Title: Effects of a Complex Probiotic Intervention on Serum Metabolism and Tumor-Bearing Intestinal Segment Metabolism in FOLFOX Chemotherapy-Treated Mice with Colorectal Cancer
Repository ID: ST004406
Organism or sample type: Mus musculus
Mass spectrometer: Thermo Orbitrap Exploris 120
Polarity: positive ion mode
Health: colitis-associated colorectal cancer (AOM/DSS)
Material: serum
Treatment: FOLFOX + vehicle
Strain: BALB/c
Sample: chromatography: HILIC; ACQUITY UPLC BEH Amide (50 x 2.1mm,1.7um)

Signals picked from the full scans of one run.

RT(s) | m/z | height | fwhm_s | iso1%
74 | 339.047 | 7.5e5 | 15 | -
74 | 603.065 | 7.0e5 | 18 | -
74 | 878.068 | 6.6e5 | 17 | 41
74 | 230.046 | 6.0e5 | 17 | -
74 | 341.044 | 5.8e5 | 13 | -
74 | 1112.588 | 5.6e5 | 15 | 111
74 | 664.059 | 5.3e5 | 18 | -
74 | 815.079 | 5.3e5 | 15 | -
74 | 1186.104 | 5.1e5 | 19 | -
74 | 337.050 | 4.4e5 | 14 | -
74 | 869.080 | 4.1e5 | 13 | -
74 | 234.040 | 4.0e5 | 15 | -
74 | 211.071 | 3.7e5 | 5 | -
74 | 873.575 | 3.5e5 | 15 | -
74 | 79.896 | 3.1e5 | 19 | -
74 | 183.035 | 3.0e5 | 15 | -
74 | 97.028 | 3.0e5 | 5 | -
74 | 722.016 | 2.9e5 | 20 | -
74 | 365.550 | 2.7e5 | 12 | -
74 | 872.574 | 2.6e5 | 10 | -
74 | 443.057 | 2.6e5 | 14 | -
74 | 715.146 | 2.5e5 | 15 | -
74 | 551.561 | 2.4e5 | 12 | -
74 | 714.982 | 2.3e5 | 18 | -
74 | 552.560 | 2.3e5 | 18 | -
74 | 980.745 | 2.2e5 | 15 | -
74 | 269.074 | 2.2e5 | 4 | -
74 | 1115.083 | 2.0e5 | 9 | -
74 | 78.564 | 1.9e5 | 14 | -
74 | 548.066 | 1.9e5 | 15 | -
74 | 105.090 | 1.8e5 | 15 | -
74 | 871.577 | 1.8e5 | 20 | -
74 | 976.084 | 1.8e5 | 15 | -
74 | 1030.088 | 1.8e5 | 11 | -
74 | 343.041 | 1.8e5 | 15 | -
74 | 714.998 | 1.7e5 | 14 | -
74 | 364.084 | 1.6e5 | 11 | -
74 | 438.379 | 1.6e5 | 50 | -
74 | 885.539 | 1.6e5 | 5 | -
74 | 884.537 | 1.5e5 | 5 | -
74 | 180.038 | 1.5e5 | 14 | -
74 | 870.579 | 1.4e5 | 12 | -
74 | 71.037 | 1.3e5 | 9 | -
74 | 1038.076 | 1.3e5 | 22 | -
74 | 874.074 | 2.2e6 | 18 | 83
74 | 819.074 | 1.5e6 | 19 | 13
74 | 450.048 | 1.2e6 | 19 | -
74 | 723.053 | 6.8e5 | 15 | -
74 | 608.058 | 4.2e5 | 15 | -
74 | 452.045 | 3.1e5 | 18 | -
74 | 1036.078 | 3.0e5 | 21 | -
74 | 977.087 | 2.8e5 | 22 | -
74 | 1086.751 | 2.4e5 | 10 | -
74 | 449.049 | 2.1e5 | 30 | -
74 | 654.072 | 2.1e5 | 13 | -
74 | 421.549 | 2.1e5 | 15 | -
74 | 999.079 | 1.9e5 | 24 | -
74 | 1087.420 | 1.8e5 | 26 | -
74 | 981.409 | 1.8e5 | 17 | -
74 | 725.529 | 1.5e5 | 7 | -
74 | 205.086 | 1.2e5 | 17 | -
75 | 873.075 | 2.0e6 | 18 | -
75 | 115.063 | 1.8e6 | 6 | -
75 | 551.062 | 1.8e6 | 16 | -
75 | 609.057 | 7.9e5 | 15 | 17
75 | 268.104 | 5.2e5 | 5 | -
75 | 983.074 | 5.0e5 | 15 | 72
75 | 1033.083 | 4.5e5 | 19 | 80
75 | 420.551 | 4.0e5 | 13 | -
75 | 875.572 | 3.3e5 | 14 | 70
75 | 712.569 | 2.7e5 | 17 | -
75 | 88.064 | 2.4e5 | 10 | -
75 | 1118.578 | 2.2e5 | 17 | -
75 | 416.557 | 2.2e5 | 11 | -
75 | 346.038 | 2.1e5 | 13 | -
75 | 554.558 | 2.0e5 | 17 | -
75 | 711.570 | 1.8e5 | 13 | -
75 | 868.083 | 1.8e5 | 18 | -
75 | 132.677 | 1.8e5 | 20 | -
75 | 471.557 | 1.6e5 | 24 | -
75 | 716.557 | 1.6e5 | 20 | -
75 | 1193.588 | 1.4e5 | 6 | -
76 | 448.051 | 3.1e6 | 21 | -
76 | 716.062 | 2.9e6 | 16 | -
76 | 553.059 | 2.5e6 | 16 | -
76 | 554.057 | 2.2e6 | 15 | -
76 | 872.076 | 1.8e6 | 19 | -
76 | 1188.100 | 1.7e6 | 19 | 15
76 | 555.056 | 1.3e6 | 14 | -
76 | 823.068 | 1.2e6 | 15 | -
76 | 550.063 | 1.1e6 | 17 | -
76 | 817.076 | 1.1e6 | 18 | 12
76 | 389.056 | 9.3e5 | 19 | -
76 | 980.080 | 7.8e5 | 13 | 88
76 | 1191.095 | 5.8e5 | 19 | -
76 | 979.082 | 5.5e5 | 19 | -
76 | 739.101 | 5.1e5 | 12 | -
76 | 978.084 | 4.7e5 | 18 | -
76 | 136.048 | 4.4e5 | 6 | -
76 | 604.064 | 4.1e5 | 12 | -
76 | 713.003 | 2.7e5 | 11 | -
76 | 194.070 | 2.3e5 | 11 | -
76 | 364.551 | 2.3e5 | 16 | -
76 | 312.547 | 2.2e5 | 22 | -
76 | 562.524 | 2.2e5 | 10 | -
76 | 711.005 | 2.1e5 | 15 | -
76 | 196.067 | 2.0e5 | 15 | -
76 | 310.550 | 2.0e5 | 20 | -
76 | 228.122 | 1.9e5 | 3 | -
76 | 926.079 | 1.8e5 | 9 | -
76 | 666.056 | 1.7e5 | 17 | -
76 | 813.621 | 1.7e5 | 10 | -
76 | 601.071 | 1.6e5 | 14 | -
76 | 79.119 | 1.4e5 | 18 | -
76 | 925.080 | 1.4e5 | 12 | -
76 | 79.563 | 1.1e5 | 5 | -
76 | 89.962 | 1.6e6 | 14 | -
76 | 181.053 | 7.4e5 | 7 | -
76 | 495.063 | 6.4e5 | 22 | -
76 | 1114.586 | 6.2e5 | 18 | 102
76 | 825.064 | 5.0e5 | 19 | -
76 | 343.296 | 4.5e5 | 10 | -
76 | 345.003 | 4.2e5 | 19 | -
76 | 505.048 | 3.2e5 | 20 | -
76 | 714.566 | 3.0e5 | 12 | -
76 | 838.683 | 2.4e5 | 30 | -
76 | 1114.086 | 2.3e5 | 9 | -
76 | 827.061 | 2.2e5 | 17 | -
76 | 715.130 | 2.1e5 | 15 | -
76 | 291.038 | 2.1e5 | 17 | -
76 | 822.070 | 2.1e5 | 17 | -
76 | 981.577 | 1.9e5 | 9 | 73
76 | 181.999 | 1.9e5 | 20 | -
76 | 186.944 | 1.7e5 | 17 | -
76 | 98.096 | 1.5e5 | 38 | -
76 | 722.053 | 1.5e5 | 9 | -
76 | 137.046 | 1.2e5 | 7 | -
76 | 1071.747 | 1.1e5 | 5 | -
76 | 452.394 | 1.1e5 | 19 | -
77 | 129.066 | 8.1e5 | 27 | -
77 | 90.073 | 7.5e5 | 17 | -
77 | 1111.591 | 3.9e5 | 19 | -
77 | 1032.084 | 3.6e5 | 11 | -
77 | 141.067 | 2.0e5 | 15 | -
77 | 1116.080 | 2.0e5 | 12 | -
77 | 909.408 | 1.7e5 | 18 | -
77 | 313.546 | 1.7e5 | 19 | -
77 | 722.534 | 1.3e5 | 4 | -
77 | 813.083 | 1.1e5 | 9 | -
77 | 101.071 | 1.0e5 | 4 | -
78 | 102.128 | 2.7e6 | 42 | -
78 | 447.052 | 6.6e5 | 17 | -
78 | 259.092 | 5.1e5 | 6 | -
78 | 418.553 | 5.0e5 | 16 | -
78 | 1037.076 | 2.8e5 | 19 | -
78 | 371.167 | 2.4e5 | 3 | -
78 | 998.414 | 2.3e5 | 17 | -
78 | 392.051 | 2.2e5 | 12 | -
78 | 152.022 | 2.2e5 | 5 | -
78 | 132.899 | 1.4e5 | 19 | -
78 | 999.745 | 1.0e5 | 5 | -
78 | 607.060 | 1.2e6 | 21 | -
78 | 419.552 | 5.4e5 | 9 | -
78 | 258.108 | 5.1e5 | 6 | -
78 | 1116.585 | 4.6e5 | 20 | 74
78 | 1035.080 | 4.1e5 | 19 | -
78 | 553.559 | 2.6e5 | 15 | -
78 | 908.743 | 2.0e5 | 8 | -
78 | 820.406 | 1.7e5 | 11 | -
78 | 173.086 | 1.7e5 | 56 | -
78 | 848.611 | 1.5e5 | 5 | -
78 | 286.044 | 1.5e5 | 23 | -
78 | 1069.751 | 1.5e5 | 8 | -
78 | 74.060 | 1.4e5 | 12 | -
78 | 130.159 | 1.2e5 | 10 | -
79 | 112.050 | 7.7e5 | 6 | -
79 | 1197.088 | 6.7e5 | 20 | -
79 | 223.071 | 2.5e5 | 5 | -
79 | 311.549 | 2.2e5 | 19 | -
79 | 193.061 | 2.0e5 | 4 | -
79 | 170.970 | 1.5e5 | 13 | -
79 | 1113.086 | 1.5e5 | 10 | -
79 | 132.455 | 1.5e5 | 19 | -
79 | 482.324 | 1.1e5 | 11 | -
80 | 1109.593 | 1.6e5 | 9 | -
80 | 263.103 | 1.8e5 | 3 | -
80 | 809.551 | 1.6e5 | 5 | -
80 | 498.058 | 1.4e5 | 15 | -
81 | 1119.577 | 1.6e5 | 8 | -
81 | 929.074 | 1.5e5 | 11 | -
81 | 161.059 | 1.3e5 | 13 | -
81 | 279.093 | 1.2e5 | 13 | -
82 | 89.738 | 1.4e6 | 17 | -
82 | 456.406 | 2.8e5 | 13 | -
82 | 1086.088 | 1.6e5 | 17 | -
82 | 953.582 | 1.5e5 | 11 | -
82 | 179.037 | 9.3e4 | 9 | -
82 | 144.102 | 9.0e4 | 4 | -
82 | 454.389 | 1.1e6 | 11 | 31
82 | 440.373 | 3.2e5 | 11 | -
82 | 996.415 | 1.2e5 | 11 | -
82 | 564.358 | 1.0e5 | 3 | -
82 | 502.052 | 1.0e5 | 5 | -
83 | 364.220 | 1.9e5 | 19 | -
83 | 172.087 | 1.1e5 | 5 | -
83 | 70.065 | 1.1e5 | 5 | -
83 | 90.634 | 1.0e5 | 4 | -
83 | 1085.419 | 9.1e4 | 5 | -
84 | 414.142 | 1.7e5 | 29 | -
84 | 536.165 | 1.6e5 | 24 | -
84 | 470.559 | 1.3e5 | 9 | -
84 | 158.118 | 1.3e6 | 3 | -
84 | 450.358 | 3.6e5 | 13 | -
84 | 442.389 | 2.5e5 | 12 | -
84 | 1088.083 | 1.7e5 | 16 | -
84 | 85.028 | 1.6e5 | 38 | -
85 | 89.849 | 1.1e6 | 11 | -
85 | 452.374 | 7.0e5 | 11 | 40
85 | 1114.088 | 1.5e5 | 10 | -
86 | 89.738 | 2.7e6 | 4 | -
86 | 494.323 | 1.3e5 | 4 | -
86 | 722.053 | 9.6e4 | 5 | -
86 | 226.082 | 1.3e6 | 6 | 10
86 | 910.073 | 1.9e5 | 15 | -
86 | 999.745 | 1.9e5 | 11 | -
86 | 1069.083 | 1.7e5 | 7 | -
86 | 908.079 | 1.6e5 | 20 | -
86 | 426.407 | 1.5e5 | 5 | -
86 | 825.589 | 1.4e5 | 6 | -
86 | 83.957 | 1.1e5 | 7 | -
86 | 204.086 | 1.0e5 | 9 | -
87 | 126.022 | 1.4e5 | 9 | -
87 | 87.519 | 1.0e5 | 9 | -
87 | 978.750 | 9.1e4 | 3 | -
87 | 979.413 | 8.9e4 | 5 | -
87 | 781.555 | 7.8e4 | 5 | -
88 | 87.044 | 3.2e5 | 3 | -
88 | 997.084 | 2.1e5 | 20 | -
88 | 451.361 | 1.5e5 | 11 | -
88 | 840.702 | 1.3e5 | 11 | -
88 | 860.673 | 1.2e5 | 7 | -
88 | 126.055 | 1.1e5 | 21 | -
88 | 231.087 | 9.1e4 | 4 | -
88 | 102.128 | 2.4e6 | 5 | -
88 | 807.764 | 1.9e5 | 5 | -
88 | 124.087 | 9.2e4 | 7 | -
89 | 831.637 | 1.6e6 | 15 | 56
89 | 90.186 | 8.9e5 | 3 | -
89 | 89.290 | 3.3e5 | 11 | -
89 | 801.588 | 2.0e5 | 11 | 56
89 | 86.175 | 1.8e5 | 11 | -
90 | 90.410 | 1.7e6 | 4 | -
90 | 89.514 | 1.5e6 | 6 | -
90 | 78.399 | 1.0e6 | 3 | -
90 | 839.699 | 3.3e5 | 13 | -
90 | 819.738 | 2.0e5 | 14 | -
90 | 792.612 | 1.5e5 | 10 | -
90 | 87.055 | 1.1e5 | 5 | -
90 | 84.405 | 9.5e4 | 6 | -
90 | 414.358 | 1.1e6 | 9 | 25
90 | 807.736 | 6.0e5 | 13 | -
90 | 821.653 | 4.8e5 | 29 | 51
90 | 176.078 | 3.5e5 | 7 | -
90 | 446.326 | 3.4e5 | 9 | -
90 | 808.719 | 2.4e5 | 11 | -
91 | 116.045 | 1.1e6 | 5 | -
91 | 147.092 | 6.9e5 | 3 | -
91 | 827.603 | 5.7e5 | 11 | 53
91 | 203.015 | 2.5e5 | 5 | -
91 | 1000.412 | 1.8e5 | 21 | -
91 | 88.051 | 1.3e5 | 3 | -
92 | 829.620 | 1.5e6 | 11 | -
92 | 90.521 | 1.5e6 | 5 | -
92 | 181.033 | 2.1e5 | 5 | -
92 | 843.576 | 1.9e5 | 12 | -
92 | 92.629 | 1.7e5 | 11 | -
92 | 358.277 | 1.2e5 | 6 | -
92 | 804.662 | 1.1e5 | 9 | -
92 | 89.849 | 2.6e6 | 10 | -
92 | 89.514 | 1.7e6 | 6 | -
92 | 78.511 | 1.4e6 | 3 | -
92 | 422.326 | 1.1e6 | 9 | 37
92 | 89.625 | 7.9e5 | 10 | -
92 | 827.703 | 5.9e5 | 10 | -
92 | 808.740 | 3.8e5 | 13 | -
92 | 447.330 | 1.3e5 | 7 | -
92 | 92.740 | 9.5e4 | 5 | -
93 | 166.072 | 2.0e6 | 5 | 7
93 | 779.605 | 2.0e6 | 12 | -
93 | 845.594 | 4.9e5 | 10 | 60
93 | 819.638 | 3.5e5 | 11 | 61
93 | 852.643 | 2.2e5 | 9 | -
93 | 719.100 | 1.2e5 | 9 | -
93 | 735.571 | 1.2e5 | 3 | -
93 | 178.040 | 8.8e4 | 6 | -
93 | 92.964 | 8.4e4 | 4 | -
94 | 830.624 | 8.1e5 | 11 | -
94 | 412.342 | 3.9e5 | 9 | -
94 | 92.852 | 1.3e5 | 11 | -
94 | 98.096 | 1.2e5 | 5 | -
94 | 356.262 | 1.1e5 | 5 | -
94 | 313.139 | 1.1e5 | 5 | -
94 | 820.406 | 9.9e4 | 6 | -
94 | 793.622 | 5.1e5 | 10 | -
94 | 825.684 | 3.6e5 | 10 | 61
94 | 713.036 | 3.1e5 | 5 | -
94 | 102.055 | 1.7e5 | 22 | -
94 | 191.081 | 1.0e5 | 3 | -
95 | 90.297 | 1.3e6 | 5 | -
95 | 271.092 | 6.2e5 | 6 | -
95 | 828.706 | 3.9e5 | 9 | -
95 | 1086.750 | 1.8e5 | 4 | -
95 | 981.410 | 1.6e5 | 5 | -
95 | 162.066 | 9.7e4 | 3 | -
96 | 90.186 | 2.8e6 | 9 | -
96 | 90.521 | 2.0e6 | 7 | -
96 | 780.610 | 9.0e5 | 13 | -
96 | 133.072 | 6.2e5 | 4 | -
96 | 90.633 | 4.4e5 | 9 | -
96 | 88.853 | 3.1e5 | 9 | -
96 | 791.605 | 2.6e5 | 5 | -
96 | 812.572 | 2.0e5 | 7 | -
96 | 998.414 | 1.6e5 | 6 | -
96 | 130.086 | 1.4e5 | 25 | -
96 | 88.964 | 1.3e5 | 6 | -
96 | 128.082 | 1.2e5 | 5 | -
96 | 721.611 | 1.0e5 | 4 | -
96 | 203.423 | 8.6e4 | 3 | -
96 | 102.128 | 3.1e6 | 11 | 8
96 | 794.626 | 2.8e5 | 10 | 48
96 | 823.665 | 1.6e5 | 9 | -
96 | 1039.077 | 1.5e5 | 5 | -
97 | 81.066 | 1.2e6 | 3 | -
97 | 100.039 | 3.8e5 | 37 | -
97 | 464.387 | 3.3e5 | 9 | -
97 | 89.962 | 2.7e5 | 8 | -
97 | 99.092 | 1.9e5 | 16 | -
97 | 722.016 | 1.6e5 | 6 | -
97 | 812.595 | 1.2e5 | 5 | -
97 | 364.552 | 1.2e5 | 5 | -
97 | 88.022 | 1.2e5 | 5 | -
97 | 78.734 | 9.6e4 | 5 | -
98 | 78.511 | 3.0e6 | 7 | -
98 | 708.599 | 2.5e6 | 11 | -
98 | 394.295 | 1.7e6 | 9 | 24
98 | 78.175 | 1.6e6 | 3 | -
98 | 87.295 | 1.0e6 | 11 | -
98 | 798.655 | 7.5e5 | 10 | -
98 | 78.622 | 6.2e5 | 9 | -
98 | 386.327 | 5.5e5 | 8 | -
98 | 87.407 | 4.5e5 | 10 | -
98 | 705.695 | 4.0e5 | 4 | -
98 | 706.513 | 3.8e5 | 9 | -
98 | 118.086 | 1.7e5 | 5 | -
98 | 482.404 | 1.3e5 | 5 | -
98 | 87.183 | 2.7e5 | 7 | -
98 | 980.745 | 1.6e5 | 9 | -
98 | 86.959 | 1.3e5 | 5 | -
99 | 81.290 | 2.2e6 | 3 | -
99 | 706.528 | 3.8e5 | 7 | -
99 | 130.065 | 3.5e5 | 5 | -
99 | 473.554 | 1.8e5 | 7 | -
99 | 693.580 | 1.7e5 | 5 | -
99 | 997.747 | 1.7e5 | 27 | -
99 | 90.055 | 1.5e5 | 17 | -
100 | 126.022 | 7.9e5 | 2 | -
100 | 168.032 | 6.9e5 | 2 | -
101 | 81.177 | 2.4e6 | 3 | -
101 | 79.008 | 1.1e6 | 11 | -
101 | 87.071 | 9.4e5 | 7 | -
101 | 121.040 | 6.9e5 | 3 | -
102 | 751.574 | 2.5e6 | 3 | 58
102 | 78.063 | 2.4e6 | 3 | -
102 | 771.638 | 2.3e6 | 5 | 54
102 | 767.543 | 1.8e6 | 3 | -
102 | 358.295 | 1.5e6 | 5 | -
102 | 84.181 | 1.4e6 | 5 | -
102 | 80.842 | 1.3e6 | 3 | -
102 | 797.653 | 1.3e6 | 11 | -
102 | 773.652 | 1.2e6 | 6 | -
102 | 80.618 | 1.1e6 | 3 | -
102 | 83.957 | 8.1e5 | 3 | -
102 | 741.590 | 7.2e5 | 3 | -
102 | 84.292 | 6.6e5 | 4 | -
102 | 342.264 | 6.1e5 | 3 | -
102 | 84.405 | 4.8e5 | 2 | -
102 | 812.629 | 4.4e5 | 3 | -
102 | 827.660 | 1.2e6 | 3 | -
102 | 1080.367 | 1.1e6 | 3 | -
102 | 566.425 | 1.1e6 | 3 | -
102 | 81.513 | 1.1e6 | 5 | -
102 | 298.115 | 9.2e5 | 4 | -
102 | 392.279 | 7.3e5 | 9 | -
102 | 328.230 | 4.8e5 | 3 | -
103 | 76.618 | 2.5e6 | 4 | -
103 | 536.406 | 7.2e5 | 4 | -
103 | 166.072 | 6.7e5 | 3 | -
103 | 356.280 | 5.1e5 | 5 | -
103 | 703.748 | 2.6e6 | 7 | 85
103 | 704.066 | 2.4e6 | 7 | -
